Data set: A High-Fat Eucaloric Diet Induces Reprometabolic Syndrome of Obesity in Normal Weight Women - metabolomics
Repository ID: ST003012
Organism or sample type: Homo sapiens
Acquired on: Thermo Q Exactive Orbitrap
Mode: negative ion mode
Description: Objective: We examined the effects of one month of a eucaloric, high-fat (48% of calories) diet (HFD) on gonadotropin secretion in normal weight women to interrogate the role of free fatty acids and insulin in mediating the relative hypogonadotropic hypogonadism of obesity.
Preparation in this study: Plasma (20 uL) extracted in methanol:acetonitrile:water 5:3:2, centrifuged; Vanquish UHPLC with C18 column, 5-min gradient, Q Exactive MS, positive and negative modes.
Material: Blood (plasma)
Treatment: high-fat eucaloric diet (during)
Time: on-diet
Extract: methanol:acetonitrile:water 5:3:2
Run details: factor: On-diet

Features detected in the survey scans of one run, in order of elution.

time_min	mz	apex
1.68	145.061	1.6e4
1.68	495.224	1.5e4
1.68	116.979	1.3e4
1.69	215.129	6.9e4
1.69	92.964	2.5e4
1.69	300.912	2.3e4
1.69	232.965	1.5e4
1.69	262.928	1.4e4
1.69	246.891	1.4e4
1.69	110.969	1.4e4
1.70	103.002	6.9e4
1.70	110.974	3.7e4
1.70	133.922	3.5e4
1.70	240.871	3.3e4
1.70	195.086	2.9e4
1.70	273.883	2.1e4
1.70	146.965	1.3e4
1.70	88.987	1.3e5
1.70	294.113	2.9e4
1.71	207.066	1.3e5
1.71	272.884	1.0e5
1.71	188.951	7.0e4
1.71	200.129	5.8e4
1.71	209.081	3.6e4
1.71	243.909	3.1e4
1.71	114.038	2.3e4
1.71	114.030	2.2e4
1.71	287.150	2.2e4
1.71	94.003	2.0e4
1.71	130.928	1.9e4
1.71	174.933	1.8e4
1.71	308.933	1.7e4
1.71	174.101	1.4e4
1.72	132.922	2.9e5
1.72	261.135	1.4e5
1.72	259.010	7.6e4
1.72	115.014	4.2e4
1.72	117.066	3.0e4
1.72	183.934	2.4e4
1.72	201.113	1.9e4
1.72	210.900	1.9e4
1.72	139.943	1.6e4
1.72	118.926	3.3e5
1.72	159.102	2.9e5
1.72	115.050	2.9e5
1.72	246.075	2.7e5
1.72	239.092	2.3e5
1.72	116.034	9.4e4
1.72	168.989	8.6e4
1.72	96.968	8.3e4
1.72	212.979	7.8e4
1.72	101.034	5.1e4
1.72	337.143	4.1e4
1.72	231.124	3.7e4
1.72	149.936	2.9e4
1.72	193.926	2.7e4
1.72	83.032	2.7e4
1.72	238.870	2.1e4
1.72	83.026	1.6e4
1.72	96.983	1.5e4
1.73	225.060	2.1e5
1.73	232.059	1.5e5
1.73	149.060	1.3e5
1.73	229.144	1.2e5
1.73	188.071	4.7e4
1.73	233.067	3.8e4
1.73	241.108	3.7e4
1.73	116.961	3.1e4
1.73	73.039	2.2e4
1.73	174.961	1.9e4
1.74	283.029	2.6e5
1.74	214.145	2.6e5
1.74	349.202	9.7e4
1.74	169.086	9.4e4
1.74	178.066	8.6e4
1.74	226.068	5.9e4
1.74	96.959	4.9e4
1.74	125.096	4.0e4
1.74	413.164	2.0e4
1.74	142.989	1.8e4
1.74	299.071	2.9e5
1.74	229.017	1.9e5
1.74	127.112	1.8e5
1.74	239.085	1.7e5
1.74	118.931	1.0e5
1.74	293.052	8.9e4
1.74	262.621	8.0e4
1.74	241.039	7.5e4
1.74	343.001	7.4e4
1.74	509.240	6.4e4
1.74	443.156	6.4e4
1.74	339.058	5.7e4
1.74	261.041	5.0e4
1.74	164.071	4.5e4
1.74	309.026	4.3e4
1.74	219.077	4.2e4
1.74	213.113	4.0e4
1.74	204.080	3.8e4
1.74	235.072	3.0e4
1.75	201.022	2.8e5
